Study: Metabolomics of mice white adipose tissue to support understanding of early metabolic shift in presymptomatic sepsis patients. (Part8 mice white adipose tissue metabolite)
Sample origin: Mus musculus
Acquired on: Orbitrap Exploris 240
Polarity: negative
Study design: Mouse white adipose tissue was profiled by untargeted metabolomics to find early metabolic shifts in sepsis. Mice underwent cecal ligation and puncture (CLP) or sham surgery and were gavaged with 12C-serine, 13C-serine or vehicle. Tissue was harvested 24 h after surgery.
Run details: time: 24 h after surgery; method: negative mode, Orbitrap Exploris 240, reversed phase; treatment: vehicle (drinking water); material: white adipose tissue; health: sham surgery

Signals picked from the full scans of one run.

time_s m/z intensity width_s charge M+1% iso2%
307 228.846 4.7e4 6 - - -
307 229.902 4.3e4 6 - - -
307 119.908 4.0e4 8 - - -
307 352.854 3.8e4 8 - - -
307 275.919 3.6e4 8 - - -
307 199.805 3.6e4 7 - - -
307 242.888 3.5e4 6 - - -
307 187.109 2.0e5 3 - - -
307 197.902 2.0e5 16 - - -
307 511.793 8.7e4 25 1 30 -
307 199.899 7.7e4 17 - - -
307 187.873 7.4e4 6 - - -
307 515.130 7.1e4 3 - - -
307 330.167 6.6e4 2 - - -
307 303.913 5.9e4 8 - - -
307 297.827 4.1e4 6 - - -
307 141.913 4.1e4 8 - - -
308 336.018 1.6e5 3 - - -
308 325.989 9.0e4 3 - - -
308 327.986 6.1e4 3 - - -
308 338.015 4.4e4 3 - - -
309 398.000 1.2e5 3 - - -
309 445.982 4.5e4 5 - - -
309 273.065 3.9e4 5 - - -
309 399.998 3.6e4 3 - - -
309 278.115 1.3e5 3 - - -
309 294.110 6.5e4 2 - - -
309 408.029 4.6e4 3 - - -
309 252.916 4.3e4 7 - - -
310 344.076 4.1e4 3 - - -
310 316.151 4.0e4 3 - - -
311 411.920 2.3e5 2 - - -
311 413.917 2.2e5 3 - - -
311 398.950 8.4e4 3 - - -
311 257.819 8.2e4 16 - - -
311 379.937 7.5e4 3 - - -
311 453.960 6.9e4 3 - - -
311 415.914 6.8e4 3 - - -
311 463.989 4.4e4 3 - - -
311 408.979 4.3e4 3 - - -
311 365.071 1.9e5 3 - - -
311 319.066 9.5e4 3 - - -
311 287.055 7.8e4 3 - - -
311 394.006 5.6e4 3 - - -
311 367.048 4.4e4 3 - - -
311 182.046 4.4e4 3 - - -
311 458.262 4.4e4 2 - - -
311 399.009 4.2e4 3 - - -
311 383.977 3.7e4 3 - - -
312 285.909 5.0e4 17 - - -
312 288.157 3.9e4 4 - - -
313 899.031 1.1e5 3 2 87 -
313 357.226 5.5e4 3 - - -
313 459.997 2.1e5 3 1 14 -
313 559.921 1.3e5 3 - - -
313 504.995 1.0e5 3 - - -
313 382.054 9.1e4 3 - - -
313 494.966 8.3e4 3 - - -
313 484.936 7.5e4 3 - - -
313 449.968 5.6e4 3 - - -
313 744.352 4.8e4 2 - - -
314 322.003 8.3e4 3 - - -
314 308.125 8.0e4 3 - - -
314 329.219 6.5e4 3 - - -
315 332.031 1.1e5 3 - - -
315 313.971 4.0e4 3 - - -
315 412.020 2.5e5 3 - - -
315 400.983 2.2e5 3 1 30 38
315 390.954 2.0e5 3 - - -
315 302.066 1.5e5 3 - - -
315 329.085 1.3e5 3 - - -
315 392.951 1.2e5 3 - - -
315 334.077 9.8e4 3 - - -
315 428.928 7.2e4 3 - - -
315 426.931 7.1e4 3 - - -
315 480.008 6.0e4 3 - - -
315 511.945 5.4e4 3 - - -
315 366.014 5.3e4 3 - - -
316 281.114 5.8e4 3 - - -
316 725.846 5.4e4 3 2 118 -
316 228.960 3.6e4 35 - - -
317 228.846 5.1e4 4 - - -
317 205.840 2.3e5 5 - - -
317 221.842 1.6e5 16 - - -
317 219.863 9.3e4 5 - - -
317 238.875 7.6e4 5 - - -
317 133.907 6.7e4 14 - - -
317 283.856 3.8e4 4 - - -
318 207.837 2.4e5 5 - - -
318 219.845 2.3e5 16 - - -
318 211.918 1.9e5 16 - - -
318 177.957 1.6e5 27 - - -
318 344.183 1.1e5 3 - - -
318 123.902 1.1e5 16 - - -
318 231.871 1.0e5 16 - - -
318 163.847 9.4e4 5 - - -
318 233.097 8.8e4 3 - - -
318 209.834 8.7e4 5 - - -
318 129.867 6.9e4 7 - - -
318 123.878 5.3e4 5 - - -
318 335.862 5.0e4 19 - - -
318 189.870 4.8e4 6 - - -
318 656.714 4.5e4 14 - - -
318 267.848 3.7e4 16 - - -
318 359.958 3.7e4 3 - - -
319 167.928 1.0e5 16 - - -
319 350.034 9.6e4 3 - - -
319 465.787 9.3e4 20 - - -
319 340.005 8.6e4 2 - - -
319 163.929 7.0e4 19 - - -
319 213.915 6.0e4 5 - - -
319 374.157 5.8e4 2 - - -
319 213.873 5.2e4 5 - - -
319 342.002 5.1e4 3 - - -
319 316.801 4.7e4 15 - - -
319 169.925 4.0e4 7 - - -
319 494.790 8.5e4 26 1 24 -
320 834.983 2.1e5 3 2 99 -
320 427.991 1.5e5 3 - - -
320 382.993 1.5e5 3 - - -
320 417.962 1.2e5 3 - - -
320 372.964 6.1e4 3 - - -
320 409.930 5.6e4 3 - - -
320 351.056 5.6e4 3 - - -
320 416.847 4.5e4 27 - - -
320 346.162 4.4e4 3 - - -
321 309.109 1.8e5 3 - - -
321 485.005 1.7e5 3 - - -
321 412.064 1.6e5 3 - - -
321 504.918 1.5e5 3 - - -
321 460.046 1.4e5 3 - - -
321 528.953 1.2e5 3 - - -
321 290.118 1.1e5 3 - - -
321 511.989 1.1e5 3 - - -
321 506.916 1.0e5 3 - - -
321 538.982 1.0e5 2 - - -
321 134.048 8.6e4 4 - - -
321 564.930 8.0e4 3 - - -
321 295.094 7.0e4 3 - - -
321 143.952 5.3e4 4 - - -
321 556.986 5.0e4 3 - - -
321 491.948 4.3e4 3 - - -
321 292.130 2.3e5 3 - - -
321 579.903 1.1e5 3 - - -
321 131.035 5.1e4 3 - - -
321 581.901 4.4e4 3 - - -
321 508.913 3.9e4 3 - - -
322 248.887 1.3e5 18 - - -
322 138.907 1.1e5 26 - - -
322 207.919 7.6e4 18 - - -
322 204.897 4.9e4 19 - - -
322 387.225 4.3e4 3 - - -
322 329.085 4.1e4 3 - - -
323 380.082 2.3e5 3 - - -
323 390.954 1.7e5 3 - - -
323 400.983 1.5e5 3 - - -
323 411.012 1.3e5 2 - - -
323 302.066 1.2e5 3 - - -
323 392.951 1.1e5 3 - - -
323 266.090 1.0e5 3 - - -
323 258.916 8.5e4 19 - - -
323 203.906 6.0e4 19 - - -
323 210.867 3.8e4 9 - - -
323 250.884 3.7e4 18 - - -
323 373.221 5.2e4 3 - - -
323 334.864 5.0e4 9 - - -
323 404.846 4.0e4 14 - - -
323 318.798 3.9e4 7 - - -
324 219.845 2.4e5 8 - - -
324 205.840 2.2e5 8 - - -
324 163.847 9.8e4 8 - - -
324 395.157 8.2e4 3 - - -
324 257.819 6.7e4 8 - - -
324 453.786 5.8e4 26 - - -
324 292.167 5.7e4 3 - - -
324 141.868 4.7e4 9 - - -
324 243.890 4.7e4 8 - - -
324 554.720 4.6e4 9 - - -
324 185.884 4.6e4 8 - - -
324 476.776 4.5e4 25 - - -
324 521.774 4.2e4 25 - - -
324 533.774 3.5e4 8 - - -
325 207.837 2.2e5 8 - - -
325 161.850 8.0e4 7 - - -
325 219.863 8.0e4 8 - - -
325 255.822 7.6e4 7 - - -
325 228.846 4.3e4 5 - - -
326 400.013 4.1e4 3 - - -
326 265.119 2.6e5 3 - - -
326 580.921 1.9e5 3 1 18 -
326 424.961 1.6e5 3 - - -
326 233.096 1.3e5 3 - - -
326 495.907 1.2e5 3 - - -
326 497.904 9.6e4 3 - - -
326 570.892 9.4e4 3 - - -
326 451.034 9.2e4 3 - - -
326 403.052 8.6e4 3 - - -
326 502.978 8.2e4 3 - - -
326 168.836 7.8e4 9 - - -
326 519.941 6.9e4 3 - - -
326 357.961 6.1e4 3 - - -
326 389.984 5.6e4 3 - - -
326 212.882 4.5e4 15 - - -
326 482.937 4.2e4 3 - - -
326 426.958 4.0e4 3 - - -
326 463.923 3.7e4 3 - - -
326 475.993 3.5e4 3 - - -
327 296.100 2.3e5 3 - - -
327 286.071 7.0e4 3 - - -
327 316.188 5.1e4 7 - - -
327 410.936 5.1e4 3 - - -
327 389.187 4.6e4 3 - - -
327 321.985 4.4e4 3 - - -
327 414.247 4.2e4 6 - - -
327 862.168 4.2e4 3 - - -
328 374.959 2.7e5 3 - - -
328 279.099 2.1e5 3 - - -
328 128.878 1.9e5 26 - - -
328 376.956 1.7e5 3 - - -
328 170.833 1.3e5 9 - - -
328 386.985 1.1e5 3 - - -
328 149.887 9.2e4 10 - - -
328 412.933 4.9e4 3 - - -
328 375.843 3.6e4 14 - - -
328 326.830 1.7e5 9 - - -
328 183.848 1.6e5 9 - - -
328 157.872 1.6e5 27 - - -
328 256.955 1.3e5 9 - - -
328 185.845 1.2e5 9 - - -
328 238.858 1.2e5 26 - - -
328 182.897 1.1e5 17 - - -
328 197.890 1.1e5 9 - - -
328 338.859 9.0e4 26 - - -
328 240.855 8.8e4 8 - - -
328 308.864 6.9e4 9 - - -
328 210.884 5.6e4 9 - - -
328 253.919 4.5e4 26 - - -
328 258.146 4.0e4 3 - - -
328 298.835 3.7e4 14 - - -
328 199.887 3.6e4 9 - - -
328 233.861 3.6e4 7 - - -
329 172.868 2.0e5 9 - - -
329 187.861 1.8e5 9 - - -
329 189.858 1.3e5 9 - - -
329 153.900 9.7e4 18 - - -
329 193.877 9.7e4 19 - - -
329 328.827 7.7e4 8 - - -
329 209.834 7.2e4 8 - - -
329 172.830 7.2e4 9 - - -
329 174.829 4.0e4 9 - - -
329 195.811 4.0e4 8 - - -
329 155.897 3.8e4 9 - - -
329 158.847 3.7e4 10 - - -
329 159.916 3.6e4 18 - - -
329 242.852 3.5e4 8 - - -
330 112.040 4.8e4 5 - - -
330 307.016 2.4e5 3 - - -
330 512.156 1.8e5 4 - - -
330 363.050 1.7e5 5 - - -
330 326.060 1.6e5 4 - - -
330 386.039 1.3e5 5 - - -
330 321.001 9.8e4 4 - - -
330 263.026 9.7e4 5 - - -
330 315.049 9.4e4 5 - - -
330 390.149 8.2e4 2 - - -
330 335.042 7.6e4 4 - - -
330 305.989 7.4e4 4 - - -
330 331.030 7.2e4 5 - - -
330 325.013 6.5e4 4 - - -
330 638.917 4.7e4 5 - - -
330 465.984 4.5e4 3 - - -
330 322.998 4.0e4 4 - - -
331 442.173 2.4e5 3 1 37 -
331 232.931 2.1e5 3 1 12 -
331 588.344 2.0e5 3 - - -
331 217.119 1.4e5 3 - - -
331 511.133 1.2e5 3 - - -
331 302.080 1.1e5 3 - - -
331 185.947 9.8e4 3 - - -
331 199.007 9.5e4 4 - - -
331 229.937 9.5e4 5 - - -
331 110.976 7.9e4 5 - - -
331 180.034 7.8e4 3 - - -
331 615.302 7.7e4 4 - - -
331 766.040 7.6e4 3 - - -
331 255.044 7.4e4 3 - - -
331 360.177 7.3e4 3 - - -
331 143.952 7.3e4 8 - - -
331 429.977 6.5e4 4 - - -
331 262.018 5.7e4 4 - - -
331 141.936 5.7e4 3 - - -
331 486.180 5.5e4 3 - - -
331 175.942 5.2e4 12 - - -
331 604.111 4.9e4 3 - - -
331 301.989 4.8e4 3 - - -
331 272.047 4.2e4 4 - - -
331 189.940 4.0e4 8 - - -
331 309.984 4.0e4 4 - - -
331 203.074 3.9e4 3 - - -
331 309.113 3.7e4 4 - - -
331 447.177 2.5e5 3 - - -
331 359.055 2.4e5 3 - - -
331 616.290 2.3e5 3 - - -
331 154.089 2.0e5 3 - - -
331 437.144 1.9e5 3 - - -
331 489.167 1.8e5 3 - - -
331 188.941 1.6e5 6 1 20 -
331 382.011 1.6e5 3 - - -
331 171.116 1.6e5 3 - - -
331 125.036 1.5e5 3 - - -
331 240.109 1.2e5 3 - - -
331 591.107 1.1e5 3 - - -
331 743.417 1.1e5 2 - - -
331 316.057 1.0e5 4 - - -
331 157.931 1.0e5 5 - - -
331 639.247 1.0e5 3 - - -
331 570.285 9.7e4 3 - - -
331 331.115 9.1e4 3 - - -
331 300.066 7.7e4 3 - - -
331 357.226 7.5e4 3 - - -
331 266.083 7.3e4 3 - - -
331 718.231 6.8e4 3 - - -
331 449.172 6.2e4 3 - - -
331 201.071 6.0e4 3 - - -
331 203.087 5.6e4 4 - - -
331 290.057 5.5e4 3 - - -
331 405.073 5.5e4 3 - - -
331 316.152 5.4e4 3 - - -
331 306.028 5.0e4 3 - - -
331 448.010 4.6e4 3 - - -
331 87.009 4.0e4 5 - - -
331 205.035 3.6e4 5 - - -
332 503.101 2.6e5 4 1 31 30
332 357.052 1.9e5 4 - - -
332 267.080 1.8e5 4 - - -
332 512.122 1.5e5 3 - - -
332 463.983 1.3e5 5 - - -
332 329.057 1.0e5 5 - - -
332 162.983 9.5e4 17 - - -
332 467.124 8.7e4 3 - - -
332 313.085 5.6e4 3 - - -
332 126.905 4.9e4 5 - - -
332 638.257 4.3e4 3 - - -
332 398.086 4.0e4 4 - - -
333 377.973 2.6e5 3 - - -
333 367.945 2.3e5 3 - - -
333 399.083 1.6e5 4 - - -
333 320.173 1.4e5 3 - - -
333 316.038 8.0e4 5 - - -
333 373.981 6.4e4 4 - - -
333 384.010 5.9e4 3 - - -
333 118.993 5.2e4 32 - - -
333 371.266 1.7e5 3 - - -
333 495.050 1.2e5 2 - - -
333 392.128 1.1e5 3 - - -
333 274.141 9.5e4 3 - - -
334 467.933 2.1e5 3 1 29 -
334 384.078 1.9e5 3 - - -
334 291.942 1.7e5 3 - - -
334 301.970 1.6e5 3 - - -
334 550.111 1.6e5 3 - - -
334 455.932 1.2e5 3 - - -
334 426.089 1.2e5 3 - - -
334 254.976 1.1e5 3 - - -
334 377.989 1.0e5 3 - - -
334 355.000 9.7e4 3 - - -
334 795.365 9.5e4 2 - - -
334 318.010 8.9e4 3 - - -
334 147.045 7.6e4 3 - - -
334 306.999 6.5e4 3 - - -
334 253.968 6.5e4 3 - - -
334 280.041 6.2e4 3 - - -
334 302.172 5.7e4 3 - - -
334 297.978 4.6e4 3 - - -
334 232.059 4.2e4 3 - - -
334 358.976 3.8e4 3 - - -
335 298.966 2.7e5 3 - - -
335 376.981 1.5e5 5 - - -
335 367.960 1.2e5 3 - - -
335 288.937 1.1e5 3 - - -
335 349.868 1.0e5 58 - - -
335 339.838 8.0e4 41 - - -
335 300.963 6.5e4 3 - - -
335 290.934 6.3e4 3 - - -
335 630.866 5.8e4 3 - - -
335 422.988 5.7e4 3 - - -
335 426.930 5.3e4 3 - - -
335 321.972 5.2e4 3 - - -
335 146.935 3.6e4 30 - - -
335 392.035 1.4e5 3 - - -
335 382.006 1.1e5 3 - - -
335 387.237 7.2e4 4 - - -
335 158.908 5.0e4 14 - - -
336 197.808 8.5e4 27 - - -
336 179.936 5.8e4 32 - - -
336 415.231 4.3e4 6 - - -
336 141.913 4.2e4 50 - - -
337 258.146 1.2e5 4 - - -
337 168.836 8.3e4 48 - - -
338 170.833 1.3e5 45 - - -
